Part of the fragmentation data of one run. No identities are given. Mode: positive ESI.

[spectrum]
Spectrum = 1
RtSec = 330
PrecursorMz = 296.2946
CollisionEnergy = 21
peak_mz|I(rel)
207.1856|100
296.2949|74
125.1073|55
277.7224|3
152.0074|3
213.8740|3

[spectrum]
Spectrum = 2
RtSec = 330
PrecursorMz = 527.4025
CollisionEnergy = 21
peak_mz|I(rel)
527.3980|100
518.8895|83
177.1123|71
89.0596|71
133.0859|51
57.0698|50
261.9259|37
61.9031|35
198.0810|34
74.9801|33
90.8856|33

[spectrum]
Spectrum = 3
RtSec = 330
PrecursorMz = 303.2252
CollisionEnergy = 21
peak_mz|I(rel)
102.1278|100
190.8479|26
223.9466|23
147.1687|23
223.8425|22
284.9757|22

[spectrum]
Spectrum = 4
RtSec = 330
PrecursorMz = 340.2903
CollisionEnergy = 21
peak_mz|I(rel)
340.2904|100
297.8792|1

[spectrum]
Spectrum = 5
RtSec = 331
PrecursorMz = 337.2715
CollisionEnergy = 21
peak_mz|I(rel)
337.2715|100
97.1010|2
181.1584|2
100.9072|1
57.8904|1

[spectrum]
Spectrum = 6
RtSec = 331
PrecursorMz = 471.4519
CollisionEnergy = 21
peak_mz|I(rel)
88.1122|100
80.9479|42
202.7973|34
140.8233|34
79.0111|34
398.4321|31

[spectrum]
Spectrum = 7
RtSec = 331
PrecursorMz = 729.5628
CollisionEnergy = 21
peak_mz|I(rel)
413.2661|100
203.0854|13
339.2876|4
431.3531|3
513.3969|3
555.0496|2
439.0875|2
301.1407|2
150.8766|2
165.2100|2

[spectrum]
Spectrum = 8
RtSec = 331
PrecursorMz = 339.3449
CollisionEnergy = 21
peak_mz|I(rel)
322.3189|100

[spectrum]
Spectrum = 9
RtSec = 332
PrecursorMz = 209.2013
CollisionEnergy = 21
peak_mz|I(rel)
209.2012|100
149.0233|7
167.0337|1

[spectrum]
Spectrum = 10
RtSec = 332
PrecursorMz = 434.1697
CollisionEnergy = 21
peak_mz|I(rel)
237.0792|100
385.1169|19
163.0612|8
415.3418|6
303.1827|5
60.0673|5
51.0567|5
158.9647|5
75.9263|5
273.0727|4
70.0836|4
351.7340|4

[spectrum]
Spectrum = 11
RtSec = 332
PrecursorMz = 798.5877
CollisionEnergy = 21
peak_mz|I(rel)
184.0736|100
179.9397|86
179.9216|78
139.0206|74
88.9765|68
207.1275|68

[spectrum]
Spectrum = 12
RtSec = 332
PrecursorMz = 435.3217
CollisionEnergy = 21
peak_mz|I(rel)
435.3255|100
237.0792|18
238.0793|11
330.3655|7
78.9814|5
115.9729|5
311.1390|5
87.1181|5
407.3311|5
188.9883|5
190.2185|5

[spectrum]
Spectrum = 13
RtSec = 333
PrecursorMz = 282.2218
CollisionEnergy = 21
peak_mz|I(rel)
282.2215|100
230.8164|2
79.9384|2
68.9569|2

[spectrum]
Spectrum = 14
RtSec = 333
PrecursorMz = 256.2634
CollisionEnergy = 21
peak_mz|I(rel)
256.2632|100
194.0094|1

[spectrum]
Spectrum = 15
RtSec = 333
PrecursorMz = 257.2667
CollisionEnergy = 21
peak_mz|I(rel)
257.2668|100
195.0129|1

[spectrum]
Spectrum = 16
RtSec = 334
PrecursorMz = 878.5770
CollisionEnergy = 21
peak_mz|I(rel)
878.5799|100
527.3003|49
471.2385|47
415.1748|43
581.2375|25
731.4133|24
675.3529|23
637.3020|17
749.4222|17
563.2264|15
439.6939|11
655.4626|10
619.2867|10
147.0263|9
571.0867|9
291.0082|8
100.9944|8

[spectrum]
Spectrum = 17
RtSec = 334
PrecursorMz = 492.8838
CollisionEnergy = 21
peak_mz|I(rel)
102.1276|100
103.1310|6
203.0849|5
85.1012|4
275.0920|1
113.8930|1
124.8500|1
304.2945|1
305.8007|1
459.8292|1

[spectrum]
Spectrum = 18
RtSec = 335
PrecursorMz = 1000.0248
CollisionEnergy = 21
peak_mz|I(rel)
368.2500|100
122.8523|89
356.3093|89
643.7717|89
293.0749|80
122.9563|78

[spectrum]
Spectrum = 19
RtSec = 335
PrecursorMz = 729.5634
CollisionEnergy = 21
peak_mz|I(rel)
184.0731|100
414.2701|52
220.2184|40
304.8382|39
131.9404|39
211.0602|37
261.8905|36
691.4305|36
260.0099|32
79.0659|30

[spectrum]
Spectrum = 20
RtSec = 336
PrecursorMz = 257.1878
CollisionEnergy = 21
peak_mz|I(rel)
257.1875|100
195.0127|5
88.0756|3

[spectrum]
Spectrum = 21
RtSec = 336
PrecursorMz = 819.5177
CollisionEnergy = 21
peak_mz|I(rel)
392.2837|100
628.2712|92
184.0730|88
588.4863|88
304.0110|86
157.9652|80
379.8618|75

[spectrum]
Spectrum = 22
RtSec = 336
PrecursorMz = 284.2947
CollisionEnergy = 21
peak_mz|I(rel)
284.2946|100
203.0854|1

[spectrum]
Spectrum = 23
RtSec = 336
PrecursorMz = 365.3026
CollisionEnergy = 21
peak_mz|I(rel)
365.3024|100

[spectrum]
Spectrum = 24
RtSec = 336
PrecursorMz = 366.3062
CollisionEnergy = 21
peak_mz|I(rel)
366.3062|100
284.2950|3
292.2987|1
147.1338|1
254.7453|1
60.9686|1

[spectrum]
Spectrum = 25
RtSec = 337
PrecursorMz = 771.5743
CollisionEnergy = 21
peak_mz|I(rel)
413.2660|100
381.2973|4
301.1407|3
414.2695|3
771.5749|1

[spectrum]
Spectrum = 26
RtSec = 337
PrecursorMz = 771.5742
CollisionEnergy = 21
peak_mz|I(rel)
414.2693|100
413.2659|90
184.0735|4
381.2979|4
382.3000|3
302.1435|2
89.0597|2
301.1404|2
202.0896|2
80.9480|1
716.7751|1
405.8434|1
451.9507|1
406.1526|1
295.1000|1
184.8824|1
92.9514|1

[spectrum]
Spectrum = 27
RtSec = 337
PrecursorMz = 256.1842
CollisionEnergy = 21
peak_mz|I(rel)
256.1841|100
194.0093|7

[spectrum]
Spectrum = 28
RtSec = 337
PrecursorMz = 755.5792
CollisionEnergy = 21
peak_mz|I(rel)
413.2661|100
365.3033|10
681.5337|4
301.1405|3
755.5782|3
414.2719|3
350.9739|3
608.2454|3
203.7936|3
284.7473|2

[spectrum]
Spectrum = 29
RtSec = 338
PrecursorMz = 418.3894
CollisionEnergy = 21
peak_mz|I(rel)
203.0859|100
215.3938|20
156.6687|18
143.5333|18
103.1922|17
66.9775|17
148.7912|16
256.4477|16
98.8890|16
63.6785|15

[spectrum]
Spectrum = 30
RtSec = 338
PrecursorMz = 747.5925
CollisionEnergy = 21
peak_mz|I(rel)
747.5911|100
407.2936|1
481.3304|1

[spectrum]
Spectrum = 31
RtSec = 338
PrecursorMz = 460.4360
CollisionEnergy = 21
peak_mz|I(rel)
55.1726|100
55.3746|97
89.6378|97
51.4601|96
168.5975|95
400.1086|93
82.9194|92
125.4633|89
125.6436|89
224.7216|87

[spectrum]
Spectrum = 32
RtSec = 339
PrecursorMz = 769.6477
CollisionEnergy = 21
peak_mz|I(rel)
769.6494|100
402.4215|2
352.0518|2
586.4560|1
113.1458|1
554.4677|1
495.2797|1

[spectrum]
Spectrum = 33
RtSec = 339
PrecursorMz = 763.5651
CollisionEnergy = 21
peak_mz|I(rel)
763.5661|100
184.0737|1
633.5049|1
102.1277|1
501.6078|1
125.1528|1
572.1826|1
516.3912|1
176.8038|1

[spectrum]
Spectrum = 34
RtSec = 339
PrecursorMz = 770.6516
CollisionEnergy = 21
peak_mz|I(rel)
413.2659|100
770.6522|43
381.2968|4
341.3053|3
184.0730|3
338.1916|2
301.1412|2
752.5251|2
696.4987|1
365.7671|1
156.9710|1
300.1303|1
245.1259|1

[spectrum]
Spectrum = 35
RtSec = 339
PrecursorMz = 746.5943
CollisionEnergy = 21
peak_mz|I(rel)
746.5953|100
184.0733|4
406.2971|1
407.2940|1

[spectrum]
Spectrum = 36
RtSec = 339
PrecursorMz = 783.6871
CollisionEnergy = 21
peak_mz|I(rel)
203.0852|100
184.0735|50
394.3007|37
413.2684|36
394.3462|34
393.2944|32
381.2980|26
382.2995|23
88.1120|22
474.7907|19
414.2684|18
88.8797|17

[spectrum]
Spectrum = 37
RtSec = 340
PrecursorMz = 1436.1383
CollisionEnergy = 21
peak_mz|I(rel)
491.3881|100
1155.8978|99
341.8948|90
175.1264|87
214.9331|85

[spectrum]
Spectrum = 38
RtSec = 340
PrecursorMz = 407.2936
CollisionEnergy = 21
peak_mz|I(rel)
407.2940|100
361.3269|7
354.0089|2
180.0268|2
80.8956|2

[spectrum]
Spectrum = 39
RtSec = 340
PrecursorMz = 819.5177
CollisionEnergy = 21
peak_mz|I(rel)
429.2387|100
184.0735|96
430.2447|85
413.2648|76
401.3142|47
577.9271|46
198.9714|45
127.8880|44
86.0012|42

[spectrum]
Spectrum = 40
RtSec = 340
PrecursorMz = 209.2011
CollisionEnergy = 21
peak_mz|I(rel)
209.2011|100
149.0233|27
167.0338|4
191.0699|1
150.0263|1

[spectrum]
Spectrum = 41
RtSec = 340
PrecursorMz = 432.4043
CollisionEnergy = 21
peak_mz|I(rel)
158.9637|100
110.0421|71
330.8804|67

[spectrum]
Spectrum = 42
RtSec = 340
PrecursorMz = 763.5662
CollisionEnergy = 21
peak_mz|I(rel)
102.1276|100
184.0735|26
616.8604|8
707.4593|8
413.2638|8
299.8222|7

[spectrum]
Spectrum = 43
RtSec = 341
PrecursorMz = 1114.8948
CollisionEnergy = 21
peak_mz|I(rel)
1114.8899|100
932.5194|5
373.2162|4
1044.4606|4
282.7524|4
455.1656|4
211.2025|4

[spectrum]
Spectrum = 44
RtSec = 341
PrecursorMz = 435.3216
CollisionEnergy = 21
peak_mz|I(rel)
435.3264|100
182.9369|13
77.8952|11
213.0686|11
83.9206|11

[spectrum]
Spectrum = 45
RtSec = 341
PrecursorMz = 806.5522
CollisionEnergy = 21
peak_mz|I(rel)
415.2723|100
414.2697|94
413.2662|48
416.2755|37
184.0738|13
806.5557|11
536.2952|4
446.0758|4
537.6673|4
689.6698|4
96.0698|4
170.9993|4
220.2653|3
391.7100|3
225.9423|3

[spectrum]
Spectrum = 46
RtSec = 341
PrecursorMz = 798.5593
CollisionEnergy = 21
peak_mz|I(rel)
184.0734|100
161.8456|80
428.3099|75
560.8524|74
308.7323|71
121.8999|68

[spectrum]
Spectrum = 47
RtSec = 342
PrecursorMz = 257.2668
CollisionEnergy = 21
peak_mz|I(rel)
257.2669|100
203.0853|2
195.0126|1
196.0046|1
250.1992|1

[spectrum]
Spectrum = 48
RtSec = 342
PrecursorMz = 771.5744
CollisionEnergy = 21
peak_mz|I(rel)
184.0736|100
413.2661|59
415.2717|54
414.2700|30
629.5495|24
426.0843|23

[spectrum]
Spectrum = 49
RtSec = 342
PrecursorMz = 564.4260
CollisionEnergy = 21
peak_mz|I(rel)
145.7624|100
137.1129|100
279.7495|96
65.3902|95

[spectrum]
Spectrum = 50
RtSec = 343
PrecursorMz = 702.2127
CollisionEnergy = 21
peak_mz|I(rel)
355.0699|100
356.0711|96
203.0849|96
446.1202|73
430.0905|69
372.1032|66
371.1017|61
429.0882|57
184.0735|53
359.0275|37
223.0634|30
360.0294|27
224.0641|24
299.0618|23
297.0827|23
158.9643|22
342.0186|22
341.0172|21
302.2734|19
668.1749|19
171.0275|19
300.0627|18
642.7522|18
82.9856|17

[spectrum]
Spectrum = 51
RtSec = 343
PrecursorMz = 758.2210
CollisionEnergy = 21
peak_mz|I(rel)
758.2213|100
299.0613|28
184.0735|22
359.0281|17
429.0883|16
203.0856|16
281.0500|15
415.0371|13
503.1078|13
355.0699|12
221.0845|10
341.0184|9
149.0446|7
225.0429|6
239.0949|4
295.1014|4
243.1145|3
522.7343|3
145.0592|3
431.4825|3
83.0214|3
311.2333|2
179.8286|2
422.0663|2
397.9413|2

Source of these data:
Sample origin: Homo sapiens; human cytomegalovirus
MS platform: Thermo Orbitrap Exploris 240
Sample: treatment: HCMV infection with phosphonoacetic acid; dose: 100 ug/mL; time: 72 hours post infection; strain: primary human foreskin fibroblasts (HFF); method: positive mode, reversed phase C18; material: cultured primary fibroblast cells
Dataset: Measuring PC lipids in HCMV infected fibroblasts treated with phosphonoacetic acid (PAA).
